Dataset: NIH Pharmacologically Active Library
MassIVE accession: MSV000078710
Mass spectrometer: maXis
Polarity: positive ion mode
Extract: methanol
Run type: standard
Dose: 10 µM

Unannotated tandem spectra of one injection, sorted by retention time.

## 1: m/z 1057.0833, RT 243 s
131.055	28
134.997	35
136.074	29
253.721	28
259.062	30
274.859	29
282.870	30
296.127	27
365.135	23
411.134	26
418.809	27
425.853	21
488.174	27
490.543	32
492.745	28
498.608	24
507.047	50
530.860	20
545.961	27
559.753	25
600.818	32
602.664	22
638.310	23
672.651	35
680.863	27
689.324	38
729.719	32
745.292	32
747.940	30
755.641	36
765.989	26
785.045	23
860.771	28
868.625	24
943.998	100
1038.795	26

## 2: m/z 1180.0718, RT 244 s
98.136	13
155.070	10
255.096	15
256.063	11
259.055	100
260.054	10
260.060	18
263.144	12
270.158	12
274.154	11
366.135	15
411.170	12
449.760	9
541.497	8
553.245	13
581.121	14
586.223	13
620.795	10
626.699	10
638.776	12
657.692	10
694.979	13
697.106	11
717.981	14
754.645	13
785.268	14
833.635	15
900.651	9
943.982	48
944.972	11
945.054	13
945.991	21
959.358	10
962.678	9
1113.859	9
1151.491	9

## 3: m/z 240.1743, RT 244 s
95.981	27
97.988	34
107.082	26
114.949	26
155.084	24
157.099	17
170.046	34
176.906	19
178.214	26
178.913	16
181.092	32
196.112	70
197.115	64
198.122	20
210.103	31
211.123	34
214.926	32
223.129	12
240.172	100

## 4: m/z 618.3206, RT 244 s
127.085	12
144.085	4
160.098	8
172.072	11
173.078	5
186.090	9
214.085	28
215.085	4
215.116	5
229.133	7
243.112	4
257.126	19
274.153	100
275.155	15
312.168	6
325.153	12
326.155	7
354.176	11
355.181	7
616.309	4

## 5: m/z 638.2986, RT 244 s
74.036	11
115.937	16
172.113	14
174.939	11
223.117	12
233.827	13
245.122	12
259.127	11
267.106	21
272.972	10
273.120	12
294.072	11
294.151	20
296.127	18
296.154	12
297.128	10
311.843	12
329.029	10
337.147	43
338.142	15
343.168	11
363.922	15
365.142	100
366.150	19
366.194	20
374.689	10
401.030	11
410.101	13
410.164	29
413.891	11
415.877	15
463.155	17
488.821	13
495.222	11
498.492	12
526.786	11

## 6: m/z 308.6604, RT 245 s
91.052	39
98.055	28
103.051	49
112.000	33
120.079	100
125.067	37
127.087	27
129.058	33
130.060	44
144.074	27
145.048	95
154.066	29
157.056	34
160.079	29
168.075	35
169.078	29
170.100	39
172.077	31
173.072	33
181.086	37
183.097	39
189.136	32
193.047	43
194.100	36
199.117	30
210.122	37
212.128	31
214.085	46
215.117	30
222.093	33
245.124	73
246.142	35
253.132	29
256.232	32
270.159	44
274.151	33

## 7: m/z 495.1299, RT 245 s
75.873	6
131.845	11
155.886	11
156.939	10
172.084	12
181.111	11
182.031	11
213.920	7
219.086	14
230.947	13
231.280	12
232.975	19
234.921	13
238.968	12
250.904	12
255.080	10
255.955	11
259.058	100
260.063	37
261.104	13
261.735	4
270.151	7
286.975	13
291.912	10
341.242	9
373.118	9
398.809	13
493.222	8

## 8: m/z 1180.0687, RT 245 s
120.084	10
133.981	14
136.074	17
156.944	12
259.056	100
260.055	14
261.059	12
263.157	16
277.065	13
301.208	19
337.140	15
370.183	13
540.923	17
567.228	14
630.317	16
634.276	11
641.979	15
666.209	17
717.757	11
749.373	12
755.635	11
756.719	12
789.133	14
808.773	12
819.872	12
826.319	16
882.791	11
887.125	12
915.394	12
923.033	12
926.465	17
943.991	45
944.954	13
945.022	10
1015.372	12
1166.772	13

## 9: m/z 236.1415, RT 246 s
107.083	10
123.111	8
124.112	35
127.873	7
136.053	15
138.046	11
142.121	100
143.121	10
149.022	18
159.976	11
161.037	8
168.970	8
188.970	8
192.053	11
196.935	8
198.924	9
200.947	8
216.945	8
219.876	6

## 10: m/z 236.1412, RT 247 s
90.944	27
113.005	25
136.052	100
142.104	34
142.122	92
174.997	31
183.085	16
209.913	14
218.980	22
223.126	30
234.189	26

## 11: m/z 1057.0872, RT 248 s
136.071	95
254.946	37
307.032	20
353.061	28
358.998	16
366.150	20
376.845	32
453.986	30
455.884	32
468.856	33
511.796	26
539.197	30
542.312	24
601.799	41
602.600	22
634.279	36
635.329	35
648.988	23
668.898	31
679.643	27
692.897	18
694.743	18
753.197	25
755.723	18
860.274	24
875.484	16
903.096	45
941.398	14
943.972	100
944.478	20
944.981	20
945.922	21
946.731	23
987.632	16
1012.976	15
1043.232	16

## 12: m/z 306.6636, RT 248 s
99.063	83
114.928	41
120.081	100
130.052	43
130.105	18
145.083	33
146.051	55
148.045	38
157.091	40
167.079	42
168.082	57
180.078	44
182.103	31
183.101	45
183.908	41
187.128	41
194.094	20
198.088	45
207.091	42
210.092	43
211.048	54
217.134	45
219.066	45
224.114	36
225.140	37
230.941	43
232.110	44
235.122	37
244.741	37
246.121	44
253.132	42
270.155	73
271.150	81
271.212	39
273.133	34
304.231	52

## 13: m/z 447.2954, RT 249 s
94.985	84
124.116	62
140.064	91
145.103	73
159.036	49
187.019	51
202.111	100
203.111	76
210.892	69
211.065	62
236.152	58
262.179	58
277.860	91
281.859	27
303.031	87
309.051	53
309.177	38
309.909	35
310.249	45
341.231	69
354.892	60
362.237	51
377.255	56
391.005	55
413.785	51
423.191	78
444.146	58
445.187	55

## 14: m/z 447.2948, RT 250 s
137.098	19
149.020	15
158.842	21
187.090	19
193.158	13
203.108	13
220.792	13
237.067	15
260.127	13
285.241	15
295.203	10
343.083	13
344.146	5
376.146	9
409.154	12
445.271	9
445.351	14
447.290	100

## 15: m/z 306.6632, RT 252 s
98.060	45
99.067	35
120.077	56
121.072	37
129.064	42
129.991	32
137.010	30
144.081	28
151.987	33
154.068	75
157.091	28
161.090	39
165.071	31
168.082	84
169.081	44
180.089	35
183.095	33
184.099	45
189.146	35
191.075	35
198.130	31
199.919	42
202.117	28
209.121	42
210.097	80
211.088	34
217.149	35
224.126	30
225.144	28
241.300	51
245.132	76
245.900	33
253.137	49
254.149	28
270.154	100
271.160	55

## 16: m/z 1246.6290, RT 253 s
187.221	5
245.062	5
254.905	4
267.108	4
275.034	4
275.117	5
292.139	41
293.145	7
294.148	5
321.919	4
337.147	16
338.154	8
355.218	4
362.187	6
365.145	100
366.146	28
367.156	6
410.169	33
411.170	12
412.171	4
432.992	4
591.318	5
634.297	79
635.304	41
636.302	14

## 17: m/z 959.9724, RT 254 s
78.936	44
145.876	30
270.166	43
292.152	60
293.161	41
323.234	57
326.301	24
327.147	43
336.165	51
345.221	49
361.011	35
365.149	100
366.150	71
372.903	27
391.903	44
411.170	55
415.005	51
438.014	24
480.975	35
516.829	37
559.273	24
566.839	45
593.764	41
594.288	29
612.313	56
634.300	37
650.291	27
698.036	26
715.726	41
792.300	33
822.677	39
867.346	60
868.660	44
913.593	26
942.253	34
958.002	33

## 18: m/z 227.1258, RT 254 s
88.935	52
101.948	53
104.955	44
109.062	15
109.104	33
114.084	51
114.949	41
116.964	11
120.956	29
128.924	36
130.991	44
137.030	38
138.964	32
151.053	43
153.076	40
156.969	36
157.111	35
161.902	17
161.925	7
164.184	20
179.918	42
180.076	100
184.099	31
185.067	48
196.924	26
200.989	12
201.054	11
209.123	31
212.075	45
212.128	41
216.062	53
221.075	38

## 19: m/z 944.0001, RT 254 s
172.968	35
250.961	48
287.332	35
292.142	86
333.248	40
334.008	28
363.211	28
365.143	74
366.146	31
367.148	38
405.378	63
407.694	33
410.167	37
467.082	44
472.851	48
478.015	44
528.830	36
545.003	48
576.810	31
582.676	35
634.292	52
634.332	45
635.319	27
637.885	50
658.729	29
673.678	32
695.955	37
708.746	37
765.708	31
765.994	34
775.859	27
781.140	36
821.616	34
877.081	32
922.011	32
944.000	100

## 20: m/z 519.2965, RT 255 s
48.993	29
91.053	21
152.139	25
153.998	23
176.099	28
177.086	25
205.066	27
211.051	32
215.054	23
220.101	22
221.112	40
233.105	22
234.104	28
243.140	22
245.108	52
249.003	22
259.118	58
270.115	26
271.104	22
273.129	26
274.051	23
283.070	24
286.119	21
287.131	22
287.315	23
288.144	100
312.701	22
314.124	39
325.209	26
331.130	60
332.129	77
347.209	24
359.117	30
410.948	24
414.218	22
422.166	23

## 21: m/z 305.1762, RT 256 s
115.935	23
131.085	48
142.071	41
151.146	30
157.096	38
160.112	33
167.033	35
171.104	34
172.109	40
173.117	39
178.094	32
183.104	36
191.078	41
194.058	44
195.130	35
201.857	34
205.008	33
210.083	41
211.030	39
211.094	35
220.107	34
225.140	30
234.098	34
237.046	30
237.156	29
238.891	27
244.125	48
246.138	45
258.121	27
262.199	22
263.904	27
275.130	33
276.134	100
288.015	28
292.130	41
305.175	24

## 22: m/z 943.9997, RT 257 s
214.232	19
299.034	4
331.155	27
335.243	71
397.836	28
427.070	39
449.739	38
462.791	29
493.744	7
553.737	37
568.917	34
584.355	9
584.778	12
630.892	32
657.928	32
672.708	20
684.879	22
686.901	29
708.626	18
718.686	25
740.713	28
768.129	31
771.453	35
773.472	18
786.859	16
813.473	4
941.582	24
943.995	100

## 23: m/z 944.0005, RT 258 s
319.734	38
335.166	39
389.681	41
420.816	24
422.790	23
424.211	21
434.725	43
449.317	26
493.921	23
494.713	26
506.940	28
512.841	25
548.108	20
556.241	31
572.093	28
581.399	20
600.165	23
606.878	31
617.773	21
647.174	32
660.923	30
663.925	28
664.833	34
669.264	31
697.600	35
702.039	27
717.011	21
722.131	34
723.967	25
741.862	24
797.717	28
799.866	22
801.696	22
890.805	27
937.318	26
944.010	100

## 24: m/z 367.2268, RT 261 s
91.033	27
97.027	29
98.975	70
105.070	53
107.085	31
117.066	43
119.083	58
128.985	28
131.081	75
133.059	44
133.099	83
143.085	56
145.102	43
147.043	45
147.077	26
147.115	66
151.037	40
156.083	28
157.104	27
158.997	72
159.113	100
161.094	46
161.983	27
171.114	64
173.129	26
175.150	57
177.008	38
179.109	28
184.169	28
185.008	39
188.077	26
203.072	36
239.150	26
244.047	26
305.172	26
367.224	63

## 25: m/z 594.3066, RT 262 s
98.973	8
150.975	9
160.117	8
161.126	7
175.144	12
184.110	7
186.119	7
187.155	8
193.086	9
199.148	7
201.164	6
215.174	6
239.097	7
267.153	7
359.236	7
368.226	7
389.201	9
389.276	10
391.132	9
391.226	8
433.904	9
442.411	7
446.759	8
451.247	7
458.825	7
471.148	7
531.300	7
533.299	7
553.152	7
553.272	100
554.279	62
555.278	21
558.845	8
561.695	7
571.290	31
572.289	22

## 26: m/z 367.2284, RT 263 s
91.050	29
93.068	42
98.975	49
102.049	21
105.067	100
107.082	39
117.072	27
119.084	20
120.087	33
121.101	24
124.993	32
128.063	25
129.070	26
130.080	21
131.084	69
133.099	30
141.122	20
143.078	28
145.063	23
147.015	23
147.043	40
147.113	44
149.093	23
151.038	74
157.099	27
159.115	39
161.129	40
167.968	25
175.146	39
207.118	30
241.153	24
243.134	24
249.167	30
273.140	20
339.124	27
367.224	98

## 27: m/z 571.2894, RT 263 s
105.072	27
123.040	25
130.073	31
133.103	23
143.086	22
144.095	25
156.897	30
159.123	27
179.110	24
191.105	29
197.130	24
199.140	25
215.175	31
221.118	25
225.173	38
227.183	25
240.099	29
249.019	27
253.189	40
257.064	31
259.171	26
264.172	24
268.136	24
269.147	26
291.199	24
292.875	30
322.219	23
349.241	32
433.146	27
468.163	26
483.220	30
505.332	25
513.281	72
531.296	100
532.297	37
533.275	27

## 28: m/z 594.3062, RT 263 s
113.062	7
131.101	7
133.100	6
147.107	5
171.031	6
171.075	5
187.054	6
187.109	6
188.981	5
191.111	8
251.172	9
253.192	5
287.154	5
349.215	8
355.053	6
367.206	7
368.047	7
368.198	6
389.192	11
389.217	9
390.223	6
408.410	8
425.093	7
437.831	6
441.193	5
483.186	7
553.166	7
553.275	100
554.279	38
554.379	6
554.482	7
555.269	14
571.283	21
572.291	12
573.286	6
573.317	8

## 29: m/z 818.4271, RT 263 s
132.986	17
143.000	16
197.084	21
214.996	18
220.967	18
235.733	17
239.137	15
264.923	15
282.060	25
285.046	20
287.124	94
288.128	16
288.156	25
289.141	17
313.099	25
399.036	24
406.369	15
420.799	17
431.139	16
454.908	19
484.193	16
502.196	18
511.891	15
518.695	25
527.375	19
531.295	17
553.277	100
553.329	19
554.274	50
554.792	15
556.297	17
571.279	46
572.291	32
581.202	16
671.047	18
707.195	18

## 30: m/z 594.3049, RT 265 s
162.978	11
172.079	33
181.052	23
253.192	24
257.154	30
265.114	30
273.156	33
290.004	32
364.807	15
374.396	15
376.869	20
389.205	20
389.755	25
409.203	18
410.085	12
425.229	27
433.088	27
434.062	24
436.466	26
469.443	20
484.207	26
532.282	25
533.321	17
534.273	20
552.296	29
553.279	100
553.498	20
554.279	82
555.172	17
555.273	49
556.269	32
557.129	38
557.279	30
571.285	26
572.279	31
573.302	15

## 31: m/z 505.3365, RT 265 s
140.076	3
154.884	2
155.072	4
158.033	3
158.945	2
183.064	2
202.103	2
225.075	3
243.093	2
244.134	3
246.872	2
310.708	3
313.204	2
331.214	3
333.946	3
334.889	3
344.338	3
356.033	4
360.728	3
363.846	3
369.999	2
372.765	3
374.981	3
376.154	2
384.812	3
393.821	3
417.181	2
420.322	2
424.736	3
436.050	3
442.839	3
455.710	2
482.377	2
487.330	3
503.544	2
505.332	100

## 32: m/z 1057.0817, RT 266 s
133.984	23
136.073	64
203.083	23
284.036	25
337.989	21
432.897	15
520.764	14
623.077	18
702.255	21
705.730	18
708.678	13
715.849	21
718.733	19
729.918	17
742.843	17
777.091	14
786.792	19
799.061	19
805.363	17
818.612	18
828.763	13
867.171	17
872.736	20
878.331	15
904.999	14
922.000	16
934.333	19
943.476	19
943.998	100
944.052	18
944.099	15
944.959	15
945.009	22
945.972	15
946.976	17
975.019	16

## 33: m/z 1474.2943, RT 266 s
217.830	29
413.276	33
553.264	26
554.267	15
555.295	61
556.308	39
574.308	22
584.056	17
640.014	18
700.673	22
705.619	38
746.673	14
775.616	18
825.918	21
835.124	27
848.592	32
852.185	19
923.227	24
941.197	17
944.000	100
944.130	22
945.015	19
945.886	23
970.698	25
975.193	27
1014.630	29
1076.003	25
1084.527	23
1093.559	24
1119.799	26
1132.269	16
1133.039	22
1139.715	16
1196.879	18
1207.002	28
1271.494	18

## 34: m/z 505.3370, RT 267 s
122.027	10
135.004	10
216.121	12
226.945	9
256.888	9
263.851	6
264.107	5
276.948	12
289.120	10
290.872	7
320.980	11
333.172	8
336.198	9
349.178	9
374.827	7
388.239	14
392.841	10
394.686	9
405.980	6
410.843	8
415.126	7
418.373	13
420.489	8
429.956	8
441.235	10
441.666	16
446.856	8
463.124	11
463.193	9
465.024	5
465.079	8
473.141	6
476.793	13
487.299	6
503.316	10
505.333	100

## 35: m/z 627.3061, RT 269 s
148.074	35
160.071	30
182.015	30
182.060	34
214.095	36
215.110	45
229.131	36
234.101	34
235.907	38
243.108	70
245.129	66
246.128	34
254.109	31
263.141	55
268.117	39
268.152	40
269.131	31
276.141	35
277.131	28
279.111	57
285.142	67
292.851	31
296.135	47
300.129	39
325.157	100
342.173	30
374.141	28
391.884	39
397.884	31
433.705	33
434.219	65
447.723	42
448.191	33
569.284	39
570.294	39
617.283	28

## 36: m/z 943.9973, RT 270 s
107.965	22
112.954	28
132.983	19
161.017	20
166.057	21
225.036	22
263.741	22
277.061	18
346.846	22
395.481	30
405.856	27
420.922	26
461.934	22
502.901	26
512.143	28
514.081	33
524.504	22
544.888	19
563.149	27
604.722	21
609.263	23
622.913	23
644.826	23
662.771	26
671.660	22
696.244	23
712.716	26
715.232	25
742.886	19
758.708	20
759.651	21
762.699	28
785.347	29
790.649	23
812.014	20
943.993	100

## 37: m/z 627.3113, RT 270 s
57.022	35
174.116	34
185.067	34
199.092	41
199.126	33
215.114	48
222.105	40
243.114	65
244.118	52
245.126	42
246.135	32
252.113	36
263.133	100
270.118	50
274.144	32
279.117	64
280.115	40
285.143	57
296.133	39
297.132	34
311.663	37
324.105	36
325.157	77
326.158	58
327.179	30
343.170	38
394.176	31
404.806	34
407.944	33
434.219	38
490.864	31
506.245	32
524.233	36
552.259	38
569.293	45
570.275	36

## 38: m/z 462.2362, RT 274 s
98.089	30
129.060	39
145.074	40
148.057	40
149.076	38
159.091	47
160.921	39
183.010	43
189.113	37
196.910	41
203.063	43
204.068	36
217.070	26
250.173	33
255.115	25
260.866	36
278.727	48
281.212	47
283.908	33
285.188	32
304.179	27
305.176	42
307.036	30
324.180	43
326.170	39
328.182	100
328.217	31
334.161	39
341.235	30
356.010	25
357.157	49
362.867	31
384.851	26
402.415	57
413.409	39
443.350	25

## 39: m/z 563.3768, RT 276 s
79.076	7
97.023	6
153.019	7
162.940	3
194.891	5
241.142	5
247.147	5
291.090	5
300.193	2
312.916	6
316.893	4
321.230	2
331.206	5
346.146	6
379.299	4
384.152	4
409.134	6
419.216	6
440.158	4
442.487	7
457.305	2
457.360	4
474.966	2
479.540	4
481.783	3
490.983	3
491.592	5
522.164	4
554.890	4
561.695	5
563.371	100

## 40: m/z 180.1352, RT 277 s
120.041	42
133.080	34
137.048	100
138.046	19
167.022	39
